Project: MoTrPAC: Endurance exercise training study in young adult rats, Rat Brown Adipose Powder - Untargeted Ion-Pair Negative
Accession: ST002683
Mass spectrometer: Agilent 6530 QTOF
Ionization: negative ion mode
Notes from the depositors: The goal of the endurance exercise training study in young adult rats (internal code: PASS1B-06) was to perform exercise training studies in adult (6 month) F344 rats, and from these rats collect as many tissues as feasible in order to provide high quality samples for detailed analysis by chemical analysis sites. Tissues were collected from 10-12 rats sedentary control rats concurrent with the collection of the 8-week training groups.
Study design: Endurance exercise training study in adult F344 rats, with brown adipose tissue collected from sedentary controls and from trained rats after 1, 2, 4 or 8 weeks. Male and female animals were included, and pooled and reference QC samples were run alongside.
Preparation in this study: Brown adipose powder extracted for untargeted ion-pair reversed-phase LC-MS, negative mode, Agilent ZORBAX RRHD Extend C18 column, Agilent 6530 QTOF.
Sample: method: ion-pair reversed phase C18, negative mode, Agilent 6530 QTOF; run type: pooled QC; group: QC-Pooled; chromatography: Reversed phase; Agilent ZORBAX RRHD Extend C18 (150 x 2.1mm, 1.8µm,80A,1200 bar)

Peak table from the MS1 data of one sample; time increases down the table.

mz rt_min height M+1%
545.025 13.26 4.1e3 -
553.020 13.26 4.0e3 -
491.008 13.26 4.0e3 -
511.016 13.26 3.7e3 -
809.037 13.26 3.7e3 -
588.024 13.26 3.0e3 -
453.012 13.26 3.0e3 -
419.004 13.26 2.5e3 -
694.038 13.26 2.4e3 -
576.037 13.26 2.3e3 -
555.016 13.28 5.2e3 -
627.031 13.28 5.1e3 -
653.039 13.28 4.8e3 -
577.029 13.28 4.7e3 -
567.019 13.28 4.4e3 -
823.048 13.28 4.4e3 -
533.019 13.28 3.8e3 -
525.026 13.28 3.3e3 43
594.031 13.28 3.1e3 -
845.044 13.28 3.0e3 45
489.013 13.28 2.9e3 -
439.008 13.28 2.6e3 -
445.009 13.28 2.5e3 -
459.007 13.28 2.4e3 -
873.059 13.28 2.2e3 -
583.032 13.30 6.2e3 -
593.032 13.30 4.6e3 -
617.023 13.30 4.5e3 -
605.027 13.30 4.4e3 -
559.029 13.30 4.1e3 -
575.033 13.30 3.7e3 -
457.009 13.30 2.8e3 -
580.034 13.30 2.5e3 -
597.029 13.31 5.2e3 -
547.022 13.31 4.7e3 -
561.030 13.31 4.1e3 -
527.018 13.31 4.0e3 -
825.044 13.31 3.0e3 -
507.018 13.31 2.7e3 -
471.010 13.31 2.7e3 -
881.050 13.31 2.4e3 -
604.029 13.31 2.3e3 -
893.057 13.31 2.2e3 -
425.003 13.31 2.1e3 -
914.194 13.31 2.1e3 -
601.029 13.33 7.1e3 -
521.016 13.33 3.2e3 -
463.013 13.33 2.8e3 -
877.060 13.33 2.7e3 -
465.013 13.33 2.5e3 -
309.102 13.33 2.1e3 -
897.050 13.33 2.1e3 -
558.023 13.33 2.0e3 -
537.021 13.35 4.9e3 -
607.034 13.35 4.1e3 55
561.022 13.35 3.7e3 -
477.015 13.35 3.6e3 -
674.040 13.35 3.3e3 -
855.047 13.35 3.3e3 -
851.053 13.35 3.2e3 -
658.037 13.35 2.9e3 -
861.056 13.35 2.8e3 -
455.005 13.35 2.7e3 -
582.024 13.35 2.6e3 -
887.057 13.35 2.4e3 -
532.021 13.35 2.1e3 -
665.033 13.36 5.8e3 -
615.028 13.36 5.4e3 57
689.036 13.36 5.3e3 -
595.027 13.36 4.9e3 57
523.011 13.36 4.6e3 -
563.024 13.36 4.5e3 -
495.012 13.36 3.4e3 -
849.054 13.36 3.2e3 -
833.042 13.36 3.0e3 -
650.030 13.36 2.6e3 -
662.040 13.36 2.4e3 -
756.051 13.36 2.3e3 -
574.023 13.36 2.2e3 -
772.042 13.36 2.2e3 -
796.051 13.36 2.0e3 -
633.031 13.38 6.5e3 -
659.036 13.38 5.2e3 -
699.033 13.38 4.9e3 -
609.033 13.38 4.8e3 -
505.016 13.38 4.7e3 -
549.021 13.38 4.5e3 44
717.041 13.38 4.5e3 -
571.022 13.38 3.9e3 -
573.028 13.38 3.8e3 -
535.014 13.38 3.7e3 45
559.019 13.38 3.3e3 -
602.032 13.38 3.1e3 -
628.037 13.38 2.9e3 -
626.036 13.38 2.6e3 -
445.006 13.38 2.3e3 -
724.049 13.38 2.3e3 -
463.004 13.38 2.2e3 -
901.062 13.38 2.1e3 -
619.026 13.40 6.6e3 -
631.026 13.40 5.7e3 49
721.038 13.40 5.5e3 -
581.024 13.40 5.1e3 -
611.034 13.40 5.1e3 59
703.042 13.40 4.9e3 -
591.030 13.40 4.2e3 -
543.020 13.40 3.6e3 -
648.034 13.40 3.2e3 -
879.053 13.40 2.8e3 -
638.033 13.40 2.8e3 -
895.053 13.40 2.6e3 -
600.029 13.40 2.5e3 -
610.029 13.40 2.4e3 -
618.027 13.40 2.4e3 -
584.027 13.40 2.2e3 -
677.033 13.41 6.1e3 53
691.037 13.41 5.3e3 -
621.033 13.41 4.5e3 60
531.021 13.41 4.1e3 -
575.021 13.41 4.0e3 49
839.050 13.41 3.5e3 -
847.054 13.41 3.1e3 -
499.014 13.41 2.8e3 -
606.030 13.41 2.6e3 -
570.021 13.41 2.4e3 -
651.031 13.43 6.8e3 43
695.032 13.43 6.7e3 -
645.029 13.43 5.8e3 -
675.035 13.43 5.6e3 -
643.032 13.43 5.3e3 -
661.033 13.43 5.2e3 -
635.028 13.43 4.5e3 62
749.044 13.43 4.3e3 -
573.012 13.43 4.3e3 -
603.029 13.43 3.9e3 -
831.051 13.43 3.5e3 -
869.060 13.43 3.4e3 -
670.036 13.43 3.4e3 -
497.015 13.43 3.3e3 -
451.005 13.43 2.9e3 -
481.005 13.43 2.5e3 -
800.042 13.43 2.1e3 -
516.023 13.43 2.0e3 -
709.036 13.45 5.6e3 -
657.036 13.45 5.3e3 56
705.037 13.45 5.2e3 -
735.041 13.45 5.2e3 -
629.030 13.45 5.1e3 -
458.239 13.45 5.1e3 -
593.025 13.45 4.9e3 -
807.048 13.45 4.8e3 -
641.033 13.45 4.7e3 -
809.045 13.45 4.3e3 -
535.017 13.45 4.0e3 -
821.043 13.45 3.9e3 -
841.050 13.45 3.7e3 -
845.056 13.45 3.6e3 -
1024.147 13.45 3.6e3 -
666.038 13.45 3.4e3 -
843.055 13.45 3.4e3 -
503.012 13.45 3.3e3 -
624.036 13.45 3.2e3 -
525.012 13.45 3.1e3 -
853.053 13.45 3.1e3 -
859.055 13.45 3.0e3 -
863.057 13.45 3.0e3 -
871.057 13.45 2.9e3 -
700.044 13.45 2.6e3 -
891.064 13.45 2.4e3 -
814.053 13.45 2.3e3 -
608.031 13.45 2.3e3 -
552.027 13.45 2.1e3 -
530.014 13.45 2.1e3 -
913.050 13.45 2.1e3 -
684.239 13.46 8.4e3 32
769.216 13.46 6.7e3 37
854.194 13.46 5.9e3 -
647.031 13.46 5.7e3 -
759.041 13.46 5.7e3 53
707.037 13.46 5.4e3 -
671.037 13.46 4.9e3 -
685.036 13.46 4.7e3 58
795.045 13.46 4.7e3 -
783.051 13.46 4.6e3 -
579.027 13.46 4.5e3 -
793.047 13.46 4.5e3 -
892.211 13.46 4.3e3 39
819.049 13.46 4.1e3 -
939.167 13.46 4.1e3 -
642.039 13.46 3.3e3 -
855.057 13.46 3.2e3 -
1109.125 13.46 2.9e3 -
620.035 13.46 2.9e3 -
702.039 13.46 2.8e3 -
1194.102 13.46 2.6e3 -
875.056 13.46 2.5e3 -
590.030 13.46 2.3e3 -
889.052 13.46 2.3e3 -
762.043 13.46 2.1e3 -
715.037 13.48 6.2e3 -
777.040 13.48 5.3e3 -
613.027 13.48 5.0e3 -
555.353 13.48 4.7e3 -
623.025 13.48 4.4e3 -
837.051 13.48 4.4e3 -
879.063 13.48 3.0e3 -
752.047 13.48 2.9e3 -
865.054 13.48 2.8e3 -
867.054 13.48 2.8e3 -
436.998 13.48 2.7e3 -
913.074 13.48 2.5e3 -
592.029 13.48 2.4e3 -
316.921 13.50 8.2e3 -
775.044 13.50 5.0e3 -
639.035 13.50 4.8e3 -
811.050 13.50 4.2e3 -
833.052 13.50 4.2e3 -
585.025 13.50 4.1e3 -
513.012 13.50 3.9e3 -
827.050 13.50 3.8e3 -
541.015 13.50 3.8e3 32
692.044 13.50 3.3e3 -
529.017 13.50 3.3e3 -
883.056 13.50 2.8e3 50
550.015 13.50 2.5e3 -
598.036 13.50 2.5e3 -
897.058 13.50 2.3e3 -
586.018 13.50 2.2e3 -
683.033 13.51 6.4e3 52
753.045 13.51 5.2e3 -
797.047 13.51 4.9e3 55
583.024 13.51 4.7e3 -
781.046 13.51 4.6e3 -
767.045 13.51 4.6e3 -
789.048 13.51 4.4e3 -
815.052 13.51 4.3e3 -
690.043 13.51 3.7e3 -
664.034 13.51 3.2e3 -
634.030 13.51 3.1e3 -
644.035 13.51 3.0e3 -
881.062 13.51 2.9e3 -
802.055 13.51 2.7e3 -
820.062 13.51 2.6e3 -
654.040 13.51 2.5e3 -
919.055 13.51 2.1e3 -
693.034 13.53 6.1e3 -
587.021 13.53 6.0e3 40
725.037 13.53 5.7e3 -
729.039 13.53 5.5e3 -
745.035 13.53 5.4e3 -
713.030 13.53 5.3e3 48
673.034 13.53 5.3e3 -
599.024 13.53 5.2e3 -
737.039 13.53 5.2e3 61
655.033 13.53 5.1e3 -
755.042 13.53 5.1e3 -
605.015 13.53 5.0e3 -
761.042 13.53 5.0e3 -
731.035 13.53 4.9e3 -
785.047 13.53 4.8e3 -
625.030 13.53 4.8e3 -
771.044 13.53 4.8e3 57
607.026 13.53 4.3e3 -
813.051 13.53 4.1e3 -
817.050 13.53 3.8e3 -
857.057 13.53 3.0e3 -
800.059 13.53 2.8e3 -
598.029 13.53 2.7e3 -
469.009 13.53 2.5e3 -
697.038 13.55 6.5e3 -
747.042 13.55 6.3e3 47
527.298 13.55 6.0e3 -
637.024 13.55 5.8e3 -
231.944 13.55 5.4e3 -
679.036 13.55 5.3e3 69
464.302 13.55 5.2e3 -
805.048 13.55 5.1e3 -
667.031 13.55 4.8e3 56
322.170 13.55 4.5e3 -
708.045 13.55 3.5e3 -
696.039 13.55 3.2e3 -
736.050 13.55 2.9e3 -
521.009 13.55 2.7e3 -
770.052 13.55 2.7e3 -
893.068 13.55 2.4e3 -
812.055 13.55 2.1e3 -
241.145 13.56 7.1e3 -
727.034 13.56 5.6e3 -
751.039 13.56 5.3e3 -
723.039 13.56 5.0e3 60
653.032 13.56 4.3e3 -
829.053 13.56 3.6e3 -
835.053 13.56 3.6e3 -
704.045 13.56 3.5e3 -
646.034 13.56 3.4e3 -
700.037 13.56 3.1e3 -
660.038 13.56 3.0e3 -
628.032 13.56 3.0e3 -
750.051 13.56 2.8e3 -
832.060 13.56 2.1e3 -
856.050 13.56 2.0e3 -
622.025 13.56 2.0e3 -
733.038 13.58 6.0e3 -
763.038 13.58 4.5e3 57
515.009 13.58 3.3e3 -
762.050 13.58 3.0e3 -
656.044 13.58 3.0e3 -
873.053 13.58 2.8e3 76
768.053 13.58 2.7e3 -
640.035 13.58 2.6e3 -
493.008 13.58 2.5e3 -
824.056 13.58 2.5e3 -
418.997 13.58 2.4e3 -
562.030 13.58 2.4e3 -
604.025 13.58 2.3e3 -
416.276 13.58 2.2e3 -
872.026 13.60 6.7e3 -
701.033 13.60 6.1e3 -
711.036 13.60 6.0e3 -
669.024 13.60 5.4e3 -
957.002 13.60 5.2e3 25
1041.979 13.60 3.8e3 -
1126.954 13.60 3.3e3 -
630.032 13.60 3.3e3 -
722.046 13.60 3.2e3 -
682.035 13.60 2.9e3 -
732.044 13.60 2.6e3 -
668.043 13.60 2.5e3 -
582.023 13.60 2.1e3 -
901.072 13.60 2.1e3 -
663.028 13.61 6.0e3 -
791.043 13.61 5.5e3 56
803.049 13.61 4.1e3 -
593.020 13.61 4.1e3 -
825.054 13.61 3.7e3 -
710.042 13.61 3.4e3 -
726.041 13.61 3.4e3 -
748.053 13.61 3.2e3 -
780.052 13.61 3.0e3 -
786.052 13.61 3.0e3 -
810.050 13.61 2.5e3 -
818.053 13.61 2.5e3 -
860.064 13.61 2.1e3 -
801.048 13.63 4.3e3 -
799.050 13.63 4.2e3 -
614.028 13.63 3.8e3 -
527.015 13.63 3.2e3 -
346.170 13.63 3.2e3 -
545.008 13.63 3.1e3 -
746.048 13.63 2.8e3 -
847.061 13.63 2.7e3 -
664.354 13.63 2.4e3 -
741.041 13.64 5.5e3 -
743.040 13.64 5.2e3 58
757.041 13.64 5.0e3 63
473.268 13.64 4.7e3 -
445.200 13.64 4.0e3 -
724.042 13.64 4.0e3 -
712.039 13.64 3.4e3 -
565.012 13.64 3.3e3 -
766.054 13.64 3.2e3 -
734.045 13.64 3.2e3 -
812.040 13.64 3.2e3 -
756.051 13.64 3.2e3 -
834.056 13.64 3.0e3 -
806.056 13.64 2.8e3 -
698.041 13.64 2.8e3 -
784.056 13.64 2.8e3 -
826.045 13.64 2.6e3 -
822.051 13.64 2.5e3 -
856.062 13.64 2.2e3 -
600.021 13.64 2.2e3 -
828.056 13.64 2.2e3 -
871.070 13.64 2.1e3 -
996.741 13.66 8.8e3 -
1081.719 13.66 7.1e3 -
719.036 13.66 5.4e3 54
699.026 13.66 5.3e3 -
769.046 13.66 4.8e3 -
623.011 13.66 4.0e3 -
754.053 13.66 3.5e3 -
728.043 13.66 3.5e3 -
430.293 13.66 3.4e3 -
772.053 13.66 3.2e3 -
632.030 13.66 3.1e3 -
756.044 13.66 2.9e3 -
501.003 13.66 2.5e3 -
636.026 13.66 2.3e3 -
814.058 13.66 2.3e3 -
359.185 13.68 4.8e3 -
779.046 13.68 4.8e3 -
597.018 13.68 4.0e3 -
740.046 13.68 3.5e3 -
716.043 13.68 3.4e3 -
676.037 13.68 3.3e3 -
639.024 13.68 3.3e3 -
557.009 13.68 3.2e3 -
706.041 13.68 3.2e3 -
688.041 13.68 3.1e3 -
774.049 13.68 2.9e3 -
